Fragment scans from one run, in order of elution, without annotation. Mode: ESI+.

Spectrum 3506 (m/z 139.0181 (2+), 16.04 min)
#m/z	Int.
56.9655	100
153.4057	34
78.8017	20
78.8227	20
107.8830	19
121.7964	18
131.5211	18
94.7900	18
109.6284	18
96.2299	18
58.9408	17
70.7011	17
77.7571	17
54.1314	17
159.0782	16
72.5106	16
86.3010	16
58.9376	16
99.0706	16
77.9476	15
107.8906	15
122.0715	15
54.1288	14
75.6309	14
61.6680	14
63.6691	13
66.5450	12

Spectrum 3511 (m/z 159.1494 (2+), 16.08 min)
#m/z	Int.
72.0816	100
142.1227	69
159.1491	60
86.0971	57
69.0707	6
86.0608	6

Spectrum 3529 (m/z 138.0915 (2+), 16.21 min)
#m/z	Int.
121.0651	100
103.0550	10
93.0705	9

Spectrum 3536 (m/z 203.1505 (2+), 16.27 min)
#m/z	Int.
203.1505	100
70.0659	56
116.0709	28
172.1081	27
71.0612	22
133.0974	17
88.0876	12
158.1290	9
115.0871	9
72.0815	3

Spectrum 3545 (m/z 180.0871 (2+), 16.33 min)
#m/z	Int.
162.0761	100
144.0656	34
56.9656	23
126.0554	15
180.0864	11
115.0395	9
97.0288	7
97.9916	7

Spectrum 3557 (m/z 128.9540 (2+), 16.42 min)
#m/z	Int.
128.9537	100
62.9827	16
72.5065	5
75.6879	4
78.9513	4
131.8133	3
72.4581	3
82.4979	3
69.5830	3
78.8911	3
72.5669	3
75.5725	3
107.8876	3
79.0549	2
77.9474	2
82.4134	2
72.5112	2
86.3724	2
69.5785	2
78.9983	2
84.0812	2
86.3189	2
69.5329	2
78.9464	2
82.4922	2
82.6390	2
58.9414	2
70.0664	2

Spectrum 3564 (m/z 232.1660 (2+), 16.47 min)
#m/z	Int.
86.0971	100
103.1235	95
232.1660	32
84.0451	19
214.1549	16
130.0498	12
215.1393	7
69.0706	6
84.0813	6

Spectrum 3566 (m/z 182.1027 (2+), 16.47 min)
#m/z	Int.
182.1025	100
164.0922	14
69.0342	8
129.0546	5
60.0453	4
111.0449	2
110.0607	2
75.4303	2
78.7500	2
78.7443	2
78.7561	2
86.0680	2
82.2868	2
117.9812	2
117.0548	2
86.1777	2
68.0502	2
78.7266	2
109.3782	2
99.0441	1
75.4372	1
103.0397	1
109.5686	1
153.1281	1
83.0497	1
121.7932	1
104.1411	1
82.2940	1

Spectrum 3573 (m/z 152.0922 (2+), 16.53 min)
#m/z	Int.
152.0918	100
134.0812	21
69.0344	12
73.0654	11
57.0344	8
98.0605	7
99.0445	6
89.0602	6
59.0501	5
61.0291	5
134.0604	5
135.1018	3
60.0452	3
82.8830	2
76.0223	2
86.7420	2
75.9800	2
56.0503	2
135.0653	2
79.3613	2
117.0547	2
75.9574	2
79.3058	2
68.0503	2
72.9772	2
72.9082	1
148.9367	1
79.4404	1

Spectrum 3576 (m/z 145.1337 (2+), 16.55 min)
#m/z	Int.
86.0971	100
128.1072	91
145.1336	82
72.0815	18
69.0707	14
72.0451	12
60.0452	5

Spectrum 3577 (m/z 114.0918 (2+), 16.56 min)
#m/z	Int.
114.0917	100
72.0816	15
72.0452	9
55.0551	6
79.0551	4
60.0453	4
69.0707	4
96.0814	2
78.9430	1
86.3633	1
78.8981	1
72.4720	1
78.9078	1
72.4042	1
78.9133	1
75.5876	1
72.5085	1
78.9549	1
86.3540	1
69.5455	1
82.4897	1
72.4279	1
75.6200	1
82.5352	1
86.1910	1
72.5350	1
79.1255	1
86.2306	1

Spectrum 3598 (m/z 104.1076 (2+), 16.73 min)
#m/z	Int.
104.1075	100
60.0817	21
58.0661	3
79.3151	1
87.0448	1

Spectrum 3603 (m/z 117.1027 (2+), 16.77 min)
#m/z	Int.
100.0762	100
72.0816	64
117.1027	14
58.0299	9

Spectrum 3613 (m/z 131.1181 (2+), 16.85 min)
#m/z	Int.
114.0918	100
72.0816	61
131.1181	24
72.0452	10

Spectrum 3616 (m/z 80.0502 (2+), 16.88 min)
#m/z	Int.
80.0503	100
53.0395	2

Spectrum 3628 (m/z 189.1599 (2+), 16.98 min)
#m/z	Int.
189.1599	100
84.0815	82
130.0865	66
60.0817	34
67.0549	6
56.0504	5

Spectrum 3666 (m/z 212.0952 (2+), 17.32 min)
#m/z	Int.
212.0953	100
58.0660	6
72.0816	4
123.0114	3
90.0920	3
195.1130	3
88.0764	1
168.0693	1
59.0500	1
70.0658	1

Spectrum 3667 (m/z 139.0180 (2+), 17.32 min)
#m/z	Int.
122.0685	100
104.0581	13
56.9656	9
92.0583	8
94.0739	8
121.0650	5

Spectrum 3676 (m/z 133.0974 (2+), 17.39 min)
#m/z	Int.
70.0660	100
116.0710	42
115.0871	6

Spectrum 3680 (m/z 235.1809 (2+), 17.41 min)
#m/z	Int.
86.0971	100
235.1807	48
58.0660	6

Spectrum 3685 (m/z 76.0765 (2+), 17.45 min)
#m/z	Int.
58.0660	100
76.0765	30

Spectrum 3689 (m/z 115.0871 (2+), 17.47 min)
#m/z	Int.
70.0659	100
115.0870	25
97.0766	7

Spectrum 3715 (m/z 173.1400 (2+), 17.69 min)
#m/z	Int.
173.1399	100
156.1133	42
114.0917	40
113.1077	19
72.0816	15
115.0868	7
86.0971	7
131.1183	5
72.0452	4
60.0453	2

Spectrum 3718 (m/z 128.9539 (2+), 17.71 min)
#m/z	Int.
128.9537	100
62.9825	25
79.0477	5
78.9934	4
79.0546	4
82.6300	3
94.6954	3
107.8743	3
82.5232	3
77.9389	3
66.8271	3
75.6757	3
75.7252	3
69.6034	3
90.4084	3
75.6225	3
79.0599	3
75.7195	3
86.7910	3
121.7767	3
64.2355	3
72.6029	3
78.9755	3
63.3061	3
75.6515	3
94.6474	3
86.3458	3
108.7778	3

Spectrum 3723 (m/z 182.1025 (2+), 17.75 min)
#m/z	Int.
182.1024	100
164.0918	13
69.0342	10
129.0544	5
60.0452	4
61.0293	3
83.0500	3
111.0444	3
110.0604	3
99.0446	3
117.0550	3
85.0292	2
68.0502	2
146.0818	2
147.0651	2
56.0504	2
86.0972	2
57.0345	2
103.0395	1
97.0766	1
81.0342	1
121.7918	1
128.0703	1
87.0448	1
77.9451	1
55.0552	1
85.9419	1
82.2088	1

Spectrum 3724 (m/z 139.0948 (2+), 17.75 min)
#m/z	Int.
122.0683	100
56.9658	17
104.0579	11
94.0741	6
107.8824	5
81.8974	5
92.0585	4
93.9546	4
131.9852	4
93.8871	4
85.2986	4
93.7213	4
121.7859	4
81.7836	4

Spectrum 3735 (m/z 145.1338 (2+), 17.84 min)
#m/z	Int.
128.1072	100
86.0971	97
145.1336	82
72.0818	15
72.0453	12
69.0709	12
121.9664	6

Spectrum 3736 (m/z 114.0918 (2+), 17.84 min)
#m/z	Int.
114.0918	100
79.0551	6
69.0705	5
96.0810	5
68.0502	2
97.0653	2
78.8822	1
86.0976	1
131.7648	1
75.5609	1
75.5084	1
75.5561	1
78.9406	1
78.9339	1
72.0816	1
72.4452	1
75.6378	1
78.8255	1
72.5295	1
82.3111	1
82.4265	1
94.4809	1
72.5175	1
77.8084	1
66.8056	1
75.6094	1
78.7990	1
109.7342	1

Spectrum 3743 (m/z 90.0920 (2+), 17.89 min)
#m/z	Int.
55.0551	100
73.0656	66
72.0815	40
90.0917	36
72.7294	5
79.1868	5
72.7589	4
67.0269	4

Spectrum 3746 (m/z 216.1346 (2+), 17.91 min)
#m/z	Int.
216.1346	100
199.1081	83
85.0404	22
84.0816	18
171.1129	4
85.8952	4

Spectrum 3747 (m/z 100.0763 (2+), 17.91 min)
#m/z	Int.
100.0762	100
56.0504	11
57.0707	7
82.0657	2
55.0551	2
75.5058	2
83.0863	2
72.4956	2
78.8477	2
78.7737	1
69.4693	1
86.3666	1
75.4640	1
86.1783	1
94.6080	1
75.6153	1
78.8234	1
72.4409	1
86.2836	1
70.7002	1
77.9444	1
75.5481	1
86.2018	1
78.8525	1
94.5573	1
69.5069	1
50.1410	1
107.8814	1

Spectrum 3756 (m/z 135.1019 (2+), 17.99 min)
#m/z	Int.
73.0657	100
82.9495	39
79.2535	36
75.9175	34
82.8145	33
79.3803	32
79.2717	30
79.3593	29
82.8089	29
86.3648	29
90.7180	29
96.2263	27
79.2481	27
79.2836	26
58.9389	26
82.7429	26
75.9349	26
70.6987	26
77.9446	25
72.8141	24
86.6040	24
79.2772	24
58.8598	24
72.7499	23
83.0418	23
154.3532	23
75.9127	22
72.7785	22

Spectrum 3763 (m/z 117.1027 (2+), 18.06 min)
#m/z	Int.
100.0763	100
57.0707	11
56.0504	7
117.1028	5

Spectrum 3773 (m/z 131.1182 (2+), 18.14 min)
#m/z	Int.
114.0917	100
72.0815	54
131.1181	19
72.0451	9

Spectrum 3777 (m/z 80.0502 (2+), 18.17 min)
#m/z	Int.
80.0502	100
53.0395	2

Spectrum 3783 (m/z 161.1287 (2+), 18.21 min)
#m/z	Int.
84.0815	100
72.0816	86
130.0865	69
161.1286	41
144.1020	33
70.0660	22

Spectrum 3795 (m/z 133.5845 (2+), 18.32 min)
#m/z	Int.
195.0876	100
110.0715	90
55.0551	72
125.0713	49
122.0720	31
82.0534	31
83.0433	17
167.0928	16
107.8803	16
86.5844	15
193.0728	14
79.2188	13
95.0613	12
207.0892	12
75.8835	12
249.1337	11
72.8267	11
72.7821	11
72.7656	11
81.0454	10
90.6585	10
72.8317	10
82.8442	10
70.6978	10
79.2232	9
136.8320	9
72.8137	9
75.8878	9

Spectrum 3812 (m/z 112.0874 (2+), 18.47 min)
#m/z	Int.
95.0610	100
112.0873	33
83.0611	7
68.0504	7

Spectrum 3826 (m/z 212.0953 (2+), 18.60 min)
#m/z	Int.
212.0951	100
58.0660	6
72.0815	4
123.0113	3
90.0919	3
195.1127	2
88.0764	1
59.0500	1
70.0660	1
168.0690	1

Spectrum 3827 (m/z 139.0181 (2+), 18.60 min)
#m/z	Int.
56.9658	100
122.0678	37
153.4311	24
78.7939	23
82.4193	22
78.9048	19
96.2145	19
64.4086	19
75.5770	17
86.0309	17
86.1156	17
121.7747	17
109.7864	17
75.4478	16
99.7872	16
78.9237	15
78.8932	15
86.1858	15
72.3393	15
86.0851	14
78.8694	14
79.4328	14
58.9307	14
131.5431	14
90.2646	14
86.2078	14
86.0914	14
54.1202	13

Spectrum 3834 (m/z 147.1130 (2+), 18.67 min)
#m/z	Int.
70.0659	100
130.0864	63
78.3548	5
78.4849	5
89.6796	5
81.8767	4
85.5510	4
82.1805	4
107.8595	4
85.6490	4
82.0093	4

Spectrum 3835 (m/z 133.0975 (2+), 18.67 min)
#m/z	Int.
70.0659	100
116.0710	46
77.9324	7
121.7626	6
153.7033	6
81.6128	6
71.7619	6
64.4063	6
54.1189	5
86.3519	5
103.4622	5
104.1525	5
82.2201	5
58.9273	4
78.2175	4
85.5298	4
78.0513	4
78.1436	4

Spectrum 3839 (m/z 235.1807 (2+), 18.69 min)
#m/z	Int.
86.0971	100
235.1807	45
58.0660	5

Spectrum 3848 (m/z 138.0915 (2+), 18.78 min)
#m/z	Int.
121.0650	100
103.0551	12
96.2235	5
78.0321	4
91.0552	4
93.0710	4
78.0576	4
85.3101	4

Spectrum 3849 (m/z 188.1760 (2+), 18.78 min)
#m/z	Int.
188.1759	100
171.1492	29
72.0816	15
114.0918	11
84.0814	9
58.0661	6
100.0762	4
131.1187	3
131.4211	3
75.2877	3
153.3027	2
117.1030	2
121.7813	2
107.8716	2
75.2448	2
153.2899	2
85.7914	2
112.1123	2
86.0971	2
159.0592	2
77.9402	2
69.2679	2
90.1311	2
69.4652	2
64.4103	2
59.4309	2
64.4139	2
121.5173	2

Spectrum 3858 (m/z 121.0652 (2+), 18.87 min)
#m/z	Int.
121.0651	100
103.0547	33
91.0549	26
93.0705	26
95.0499	13
105.0452	10
77.0396	6
53.0395	5

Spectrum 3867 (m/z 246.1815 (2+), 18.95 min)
#m/z	Int.
246.1814	100
100.0762	22
58.0660	14
117.1026	10
72.0816	10
229.1549	7
158.0813	6
84.0814	6
59.0738	4
118.0867	3
175.1080	3
60.0816	3
82.0661	1
78.1975	1
85.4703	1
89.5502	1
85.5599	1

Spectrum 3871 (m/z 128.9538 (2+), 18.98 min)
#m/z	Int.
128.9537	100
62.9826	16
107.8795	3
84.0816	3
94.0276	3
78.4748	3
78.3668	2
85.7091	2
109.1765	2
85.8827	2
78.3918	2
121.7853	2
96.2255	2
86.3639	2
132.4442	2
75.1455	2
78.5562	2
78.3738	2
85.7698	2
82.0895	2
78.6011	2
69.1596	2
114.9459	2
69.0903	2
81.8952	2
64.4160	2
62.7189	2
54.1273	2

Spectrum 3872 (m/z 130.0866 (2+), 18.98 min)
#m/z	Int.
70.0659	100
84.0815	95
130.0865	89

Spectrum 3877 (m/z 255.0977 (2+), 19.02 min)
#m/z	Int.
123.0556	100
80.0502	6

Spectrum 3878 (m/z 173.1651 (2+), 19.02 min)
#m/z	Int.
86.0971	100
156.1386	24
173.1651	20
156.1150	4

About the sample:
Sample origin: Homo sapiens
Mass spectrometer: Thermo Q Exactive HF hybrid Orbitrap
Study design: Global polar stool metabolomics in children at high risk of peanut allergy, comparing those who developed peanut allergy with those who stayed tolerant. Stool was sampled in infancy and again in mid-childhood from the same children.
Time: infancy
Material: feces
Clinical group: peanut allergic
Sample: allergic infant: Allergic infant; chromatography: HILIC; SeQuant ZIC-pHILIC (150 x 2.1 mm,5um)
Dataset: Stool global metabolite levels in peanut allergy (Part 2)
